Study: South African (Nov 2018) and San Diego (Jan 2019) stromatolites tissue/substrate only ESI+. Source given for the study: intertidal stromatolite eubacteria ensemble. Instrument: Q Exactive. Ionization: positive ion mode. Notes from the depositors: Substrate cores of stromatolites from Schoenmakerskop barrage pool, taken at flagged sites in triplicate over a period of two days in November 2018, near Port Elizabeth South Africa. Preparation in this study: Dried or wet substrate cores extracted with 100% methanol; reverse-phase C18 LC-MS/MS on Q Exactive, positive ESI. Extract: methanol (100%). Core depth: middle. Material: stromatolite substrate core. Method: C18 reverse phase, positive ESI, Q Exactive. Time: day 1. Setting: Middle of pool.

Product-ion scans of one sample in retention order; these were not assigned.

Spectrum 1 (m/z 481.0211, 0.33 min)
80.948 5
185.041 10
203.052 24
222.959 5
363.034 4
365.105 100

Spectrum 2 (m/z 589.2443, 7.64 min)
216.993 3
278.786 3
393.761 3
397.468 3
457.236 8
483.222 3
485.233 11
498.204 4
513.226 18
529.217 6
545.254 9
589.244 100

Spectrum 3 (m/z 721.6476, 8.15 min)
81.088 5
91.865 13
91.870 7
102.996 5
116.071 25
190.781 5
226.778 7
352.283 7
380.315 63
439.389 9
509.831 6
522.854 6
714.723 6
718.085 6
721.647 100

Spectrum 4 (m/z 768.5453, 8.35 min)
86.097 12
125.000 6
184.073 100
201.074 4
679.516 4

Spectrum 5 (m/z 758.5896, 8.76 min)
85.029 5
86.097 4
91.866 5
113.059 4
184.073 38
382.712 3
393.301 4
415.281 5
671.522 100
684.555 16
758.591 55

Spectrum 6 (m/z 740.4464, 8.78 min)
146.981 3
183.060 2
184.073 11
205.120 6
335.184 4
428.260 11
447.911 3
578.366 6
599.505 8
610.393 13
672.434 3
740.452 100

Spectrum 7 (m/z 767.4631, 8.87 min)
81.070 8
85.029 5
95.085 6
107.086 7
109.101 5
133.101 5
184.073 6
489.245 13
519.291 6
626.523 16
767.471 100

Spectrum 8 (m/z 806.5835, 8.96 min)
86.097 13
125.000 6
184.073 100
788.602 13

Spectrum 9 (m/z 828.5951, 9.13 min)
113.060 4
347.219 36
459.271 5
587.426 6
685.502 3
725.529 5
741.527 100
769.524 4
828.597 15

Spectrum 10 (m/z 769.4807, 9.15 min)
80.976 4
85.028 6
88.964 4
139.165 4
184.073 11
234.982 5
491.262 13
710.571 6
769.486 100

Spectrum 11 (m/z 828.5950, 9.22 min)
91.868 5
146.982 4
184.073 5
347.219 26
459.275 10
587.431 8
607.865 3
685.494 5
741.526 100
769.525 5
828.601 15

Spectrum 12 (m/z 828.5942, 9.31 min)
85.028 5
86.876 3
146.982 4
178.135 5
184.073 41
184.089 5
329.208 11
337.336 5
347.219 8
350.272 5
392.790 5
459.269 6
723.519 7
725.536 8
741.526 100
769.522 8
828.586 28

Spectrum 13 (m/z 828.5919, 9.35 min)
85.028 4
86.096 17
91.869 8
125.000 5
161.971 3
184.073 100
329.208 6
347.218 6
723.518 5
741.525 70
769.516 5
786.046 5
828.599 29

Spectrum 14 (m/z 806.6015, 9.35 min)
86.096 14
95.086 4
128.902 3
133.921 4
144.102 8
146.982 13
176.873 4
183.149 3
184.073 100
236.149 51
372.819 3
373.968 3
379.369 3
482.383 6
500.395 11
504.158 3
506.348 9
524.358 17
623.492 7
643.858 4
788.602 62

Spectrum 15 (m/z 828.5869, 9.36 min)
85.028 3
86.096 17
125.000 8
184.073 100
329.208 4
347.223 5
389.234 3
424.304 3
723.514 5
725.525 7
741.527 60
769.519 4
828.595 21

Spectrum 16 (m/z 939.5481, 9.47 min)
91.866 8
230.021 3
251.747 3
260.723 4
496.167 4
497.183 12
556.195 100
569.205 9
629.224 77
668.118 5

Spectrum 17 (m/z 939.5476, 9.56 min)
497.182 15
556.195 100
569.203 7
629.225 72
661.253 3

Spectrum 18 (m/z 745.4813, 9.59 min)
91.869 6
106.010 4
161.186 4
184.074 25
205.924 4
243.086 4
264.045 4
310.774 5
491.258 19
495.292 11
522.533 4
604.539 4
745.485 100

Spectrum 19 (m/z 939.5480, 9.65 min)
91.867 5
497.181 18
556.195 100
569.202 6
629.225 67

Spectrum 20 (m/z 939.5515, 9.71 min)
233.247 5
363.971 4
497.183 14
556.195 100
629.225 66
661.253 7

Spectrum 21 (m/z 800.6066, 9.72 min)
86.097 12
91.869 9
140.068 82
146.982 8
184.073 58
398.203 5
398.793 7
415.283 21
510.740 5
617.454 9
679.527 100
683.520 9
713.544 24
738.599 7
800.608 53

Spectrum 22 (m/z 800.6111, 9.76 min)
81.929 6
86.096 12
91.865 10
91.870 8
140.068 85
184.073 58
415.282 24
417.295 18
507.291 7
679.529 100
683.523 11
713.558 27
738.600 9
751.378 7
800.617 31

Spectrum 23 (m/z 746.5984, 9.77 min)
85.028 4
86.096 5
91.866 9
113.060 8
135.923 4
144.811 5
151.960 4
184.073 27
283.016 5
364.902 4
460.403 21
527.452 5
647.969 5
659.522 100
672.551 20
673.815 5
746.596 56

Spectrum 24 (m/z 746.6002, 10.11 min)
85.029 4
89.060 5
91.865 4
102.131 4
113.059 8
184.073 9
345.378 4
389.266 5
412.367 4
460.399 79
552.532 5
659.520 100
672.552 17
746.611 79

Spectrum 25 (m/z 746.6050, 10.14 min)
84.920 5
113.059 5
144.102 9
183.237 5
184.073 18
196.040 5
283.174 10
309.710 5
460.399 100
463.429 5
500.235 5
500.313 6
552.532 5
632.458 6
659.416 8
659.521 92
672.553 16

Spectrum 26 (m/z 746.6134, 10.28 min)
85.102 3
91.867 8
113.059 6
122.151 4
144.101 5
169.174 4
389.267 5
449.698 4
460.399 100
507.005 4
659.521 75
672.549 13

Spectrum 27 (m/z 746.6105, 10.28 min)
85.028 4
113.059 4
144.102 7
337.985 4
376.213 4
376.366 4
460.399 100
633.164 4
659.523 66
672.558 17

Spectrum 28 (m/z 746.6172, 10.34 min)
85.029 5
87.867 4
144.102 6
150.157 4
318.002 5
358.895 5
400.383 4
460.399 100
636.251 4
659.520 65
672.555 11
746.624 93

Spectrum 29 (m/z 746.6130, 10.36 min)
113.060 4
144.102 5
184.073 4
188.215 3
238.924 3
252.776 3
331.997 3
460.399 100
600.984 3
629.107 4
659.521 58
672.549 11
746.624 87

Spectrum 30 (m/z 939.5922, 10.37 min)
172.843 5
419.219 6
495.289 6
552.212 14
611.232 6
624.072 6
657.349 12
661.260 9
685.375 7
764.453 8
862.594 6
903.167 7
939.600 100

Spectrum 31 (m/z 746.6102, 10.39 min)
85.001 3
89.022 3
113.059 5
144.102 8
184.073 5
262.271 4
382.342 4
414.938 4
460.399 88
460.460 7
596.183 4
659.521 58
672.555 10
714.763 4
746.621 100

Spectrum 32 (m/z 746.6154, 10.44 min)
246.169 5
436.423 5
460.399 97
486.329 6
659.519 48
672.544 11
746.626 100

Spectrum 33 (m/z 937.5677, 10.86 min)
282.135 4
297.159 4
298.168 6
497.186 3
513.248 4
529.247 13
544.231 6
557.239 10
585.234 9
589.262 8
599.246 3
617.260 100
895.559 12

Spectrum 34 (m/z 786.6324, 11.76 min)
124.087 100
417.298 6
699.554 67
699.679 3
712.587 10
786.621 46

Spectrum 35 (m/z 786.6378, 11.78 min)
124.087 100
417.297 5
699.553 37
712.585 7

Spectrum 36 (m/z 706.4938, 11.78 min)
91.866 5
327.078 10
383.141 30
439.203 59
495.265 100
551.329 51
607.391 51
663.453 32

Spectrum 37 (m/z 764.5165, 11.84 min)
101.071 100
102.074 8
102.128 3
144.102 4
236.149 24
482.383 7
500.395 14

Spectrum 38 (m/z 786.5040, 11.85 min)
124.087 100
699.554 20
712.588 3

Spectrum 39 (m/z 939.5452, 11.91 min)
86.041 3
87.876 3
216.019 4
313.289 4
469.188 16
489.191 4
501.214 19
523.197 7
524.200 11
525.220 5
541.208 11
542.208 13
546.004 4
573.237 19
574.242 100
601.233 8
629.229 10
660.240 11
661.248 15
875.670 4

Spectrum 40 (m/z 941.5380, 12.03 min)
345.074 5
527.204 100
559.230 15
581.238 29
603.215 6
631.214 11
663.244 10
859.528 6
881.523 8

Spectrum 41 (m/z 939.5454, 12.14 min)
121.887 5
328.847 5
364.738 5
513.174 11
514.176 8
525.214 17
526.215 20
527.509 5
555.186 9
556.188 17
574.239 13
601.229 55
602.232 100
604.872 5
628.219 6
629.229 31
661.243 9

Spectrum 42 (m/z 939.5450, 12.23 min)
469.188 4
470.190 3
513.175 9
514.175 11
525.213 21
526.215 27
543.223 5
553.218 4
555.185 9
556.189 19
574.246 7
587.211 4
601.229 54
602.232 100
628.215 4
629.227 29
661.254 5
880.526 5

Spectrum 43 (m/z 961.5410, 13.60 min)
231.104 4
239.275 4
304.222 4
336.197 4
387.966 4
539.241 100
561.221 13
619.228 5
893.553 14

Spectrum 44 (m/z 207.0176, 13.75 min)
115.964 100
116.972 7
133.974 21
156.990 4
165.113 4
165.991 7
184.001 11
